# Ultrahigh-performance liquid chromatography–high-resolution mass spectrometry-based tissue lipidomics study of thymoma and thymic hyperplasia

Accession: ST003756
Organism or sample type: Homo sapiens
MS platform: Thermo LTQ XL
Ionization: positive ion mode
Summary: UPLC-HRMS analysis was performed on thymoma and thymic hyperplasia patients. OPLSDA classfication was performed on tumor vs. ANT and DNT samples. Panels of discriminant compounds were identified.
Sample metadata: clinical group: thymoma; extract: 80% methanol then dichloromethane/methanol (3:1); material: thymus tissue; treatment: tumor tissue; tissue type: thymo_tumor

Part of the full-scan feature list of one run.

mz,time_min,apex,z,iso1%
496.267,0.94,4.2e4,-,-
497.320,0.94,3.8e4,-,-
468.388,0.94,3.7e4,-,-
512.413,0.94,3.5e4,-,-
1015.667,0.94,3.5e4,-,-
286.310,0.94,2.9e4,-,-
533.342,0.94,2.3e4,-,-
478.334,0.94,2.0e4,-,-
522.297,0.94,1.7e4,-,-
590.328,0.94,1.4e4,-,-
452.372,0.95,1.5e5,1,18
444.366,0.95,7.7e4,1,29
568.277,0.95,5.9e4,1,24
1067.699,0.95,4.7e4,1,70
198.747,0.95,4.1e4,-,-
973.621,0.95,3.8e4,-,-
1039.667,0.95,3.8e4,1,63
552.303,0.95,2.6e4,-,-
522.304,0.95,2.4e4,-,-
489.318,0.95,2.4e4,-,-
534.304,0.95,1.9e4,-,-
505.341,0.95,1.9e4,-,-
591.383,0.95,1.5e4,-,-
957.590,0.95,1.4e4,-,-
1059.637,0.97,1.5e5,1,41
497.355,0.97,9.4e4,-,-
518.320,0.97,7.8e4,1,25
1007.604,0.97,6.9e4,1,57
478.325,0.97,6.5e4,1,32
196.858,0.97,6.4e4,-,-
124.086,0.97,5.5e4,-,-
110.187,0.97,4.1e4,-,-
627.406,0.97,2.7e4,-,-
130.590,0.97,2.2e4,-,-
278.247,0.97,1.8e4,-,-
124.337,0.97,1.7e4,-,-
570.454,0.97,1.7e4,-,-
132.582,0.97,1.6e4,-,-
196.939,0.97,1.5e4,-,-
133.104,0.97,1.4e4,-,-
1043.698,0.98,1.1e5,1,47
949.621,0.98,8.5e4,1,51
983.605,0.98,8.4e4,1,52
530.341,0.98,5.9e4,-,-
480.287,0.98,4.2e4,1,38
523.371,0.98,3.8e4,-,-
424.361,0.98,2.7e4,-,-
470.383,0.98,2.4e4,-,-
480.282,0.98,2.3e4,-,-
530.294,0.98,2.3e4,-,-
618.201,0.98,2.0e4,-,-
314.268,0.98,2.0e4,-,-
526.428,0.98,1.9e4,-,-
445.290,0.98,1.8e4,-,-
635.410,0.98,1.5e4,-,-
981.590,1.00,1.2e5,1,53
496.372,1.00,9.6e4,1,24
496.302,1.00,7.7e4,1,27
414.356,1.00,6.5e4,1,21
504.338,1.00,3.4e4,-,-
478.388,1.00,3.1e4,-,-
387.320,1.00,2.6e4,-,-
955.574,1.00,2.1e4,-,-
502.321,1.00,1.4e4,-,-
534.449,1.01,1.1e5,1,35
933.590,1.01,6.2e4,1,54
282.279,1.01,4.3e4,-,-
482.403,1.01,2.6e4,-,-
380.335,1.01,2.3e4,-,-
502.274,1.01,2.3e4,-,-
156.076,1.01,2.2e4,-,-
522.407,1.01,1.8e4,-,-
120.078,1.01,1.7e4,-,-
312.362,1.03,7.9e4,-,-
556.337,1.03,7.0e4,1,22
369.310,1.03,6.0e4,-,-
518.263,1.03,5.4e4,1,23
533.428,1.03,5.0e4,-,-
336.310,1.03,3.7e4,-,-
438.377,1.03,3.6e4,-,-
409.341,1.03,3.4e4,-,-
512.369,1.03,3.1e4,-,-
328.320,1.03,2.3e4,-,-
423.320,1.03,2.2e4,-,-
383.325,1.03,2.0e4,-,-
459.305,1.03,1.9e4,-,-
384.346,1.03,1.9e4,-,-
254.247,1.03,1.6e4,-,-
402.393,1.04,1.2e5,1,18
121.122,1.04,8.9e4,-,-
188.175,1.04,3.3e4,-,-
396.309,1.04,1.7e4,-,-
244.209,1.04,1.7e4,-,-
292.284,1.04,1.6e4,-,-
318.218,1.06,3.2e4,-,-
1080.630,1.06,2.5e4,1,65
394.351,1.06,2.1e4,-,-
650.436,1.06,1.4e4,-,-
196.862,1.07,2.6e4,-,-
554.173,1.07,1.9e4,1,45
216.063,1.07,1.7e4,-,-
470.322,1.07,1.6e4,-,-
263.236,1.07,1.5e4,-,-
148.060,1.09,1.2e5,-,-
1102.615,1.09,1.8e4,-,-
639.287,1.09,1.6e4,-,-
330.299,1.09,1.5e4,-,-
175.118,1.10,8.4e4,-,-
574.384,1.10,7.1e4,1,30
314.341,1.10,6.6e4,1,14
370.366,1.10,4.3e4,-,-
298.346,1.10,4.0e4,1,23
350.325,1.10,2.4e4,-,-
536.368,1.10,2.1e4,-,-
354.335,1.12,2.5e4,-,-
600.399,1.12,1.7e4,-,-
440.371,1.12,1.7e4,-,-
628.496,1.12,1.4e4,-,-
468.307,1.13,1.4e5,1,15
432.237,1.13,1.4e5,1,17
460.268,1.15,1.3e5,1,16
114.065,1.15,7.8e4,-,-
270.315,1.15,5.0e4,-,-
558.353,1.15,4.8e4,1,31
134.044,1.15,2.3e4,-,-
330.245,1.15,2.2e4,-,-
440.311,1.15,2.0e4,1,28
275.211,1.15,1.9e4,-,-
115.122,1.15,1.8e4,-,-
898.544,1.15,1.6e4,-,-
584.471,1.15,1.6e4,-,-
534.389,1.15,1.4e4,-,-
623.448,1.15,1.4e4,2,63
354.311,1.16,1.2e5,1,10
184.073,1.16,5.9e4,-,-
392.266,1.16,2.7e4,-,-
480.402,1.16,2.2e4,1,39
162.115,1.16,2.2e4,-,-
162.109,1.16,2.2e4,-,-
427.297,1.16,1.9e4,-,-
490.327,1.16,1.7e4,-,-
466.328,1.16,1.7e4,-,-
502.311,1.16,1.7e4,-,-
540.444,1.16,1.6e4,1,32
601.436,1.16,1.4e4,-,-
535.517,1.18,1.6e4,-,-
511.518,1.19,7.0e4,-,-
524.326,1.19,2.2e4,1,34
561.532,1.19,2.1e4,1,27
868.864,1.19,1.9e4,3,136
326.304,1.19,1.8e4,-,-
452.392,1.19,1.5e4,-,-
1025.654,1.21,9.2e4,1,57
273.290,1.21,1.9e4,-,-
1051.669,1.21,1.5e4,-,-
304.299,1.21,1.4e4,-,-
116.417,1.23,3.8e4,-,-
525.351,1.23,2.8e4,-,-
318.299,1.23,2.8e4,-,-
425.372,1.23,2.5e4,1,29
1019.700,1.23,2.4e4,1,62
131.094,1.23,2.0e4,-,-
1049.652,1.23,1.8e4,1,69
374.361,1.23,1.4e4,-,-
869.865,1.23,1.4e4,-,-
232.154,1.24,5.0e4,-,-
166.086,1.24,4.5e4,-,-
305.264,1.24,4.1e4,-,-
506.358,1.24,2.8e4,1,42
1073.745,1.24,2.4e4,1,50
1067.698,1.24,2.0e4,1,68
230.247,1.24,1.5e4,-,-
454.168,1.24,1.4e4,-,-
448.184,1.24,1.4e4,-,-
400.352,1.26,5.7e4,1,23
524.418,1.26,2.1e4,-,-
524.299,1.26,1.8e4,-,-
524.424,1.26,1.7e4,-,-
601.503,1.26,1.6e4,1,34
585.530,1.27,8.5e4,1,31
105.042,1.27,2.9e4,-,-
452.311,1.27,1.7e4,-,-
372.291,1.27,1.5e4,-,-
432.348,1.27,1.5e4,-,-
411.357,1.27,1.4e4,-,-
196.859,1.29,2.6e4,-,-
869.534,1.29,1.8e4,-,-
984.609,1.30,4.9e4,1,41
282.284,1.30,2.8e4,-,-
425.134,1.30,1.7e4,-,-
120.582,1.30,1.7e4,-,-
198.748,1.30,1.4e4,-,-
453.166,1.32,6.7e4,-,-
107.073,1.32,6.0e4,-,-
520.278,1.32,5.5e4,1,19
989.651,1.32,3.0e4,1,64
369.239,1.32,1.6e4,-,-
107.184,1.32,1.5e4,-,-
482.341,1.33,7.4e4,1,26
340.393,1.33,5.0e4,1,12
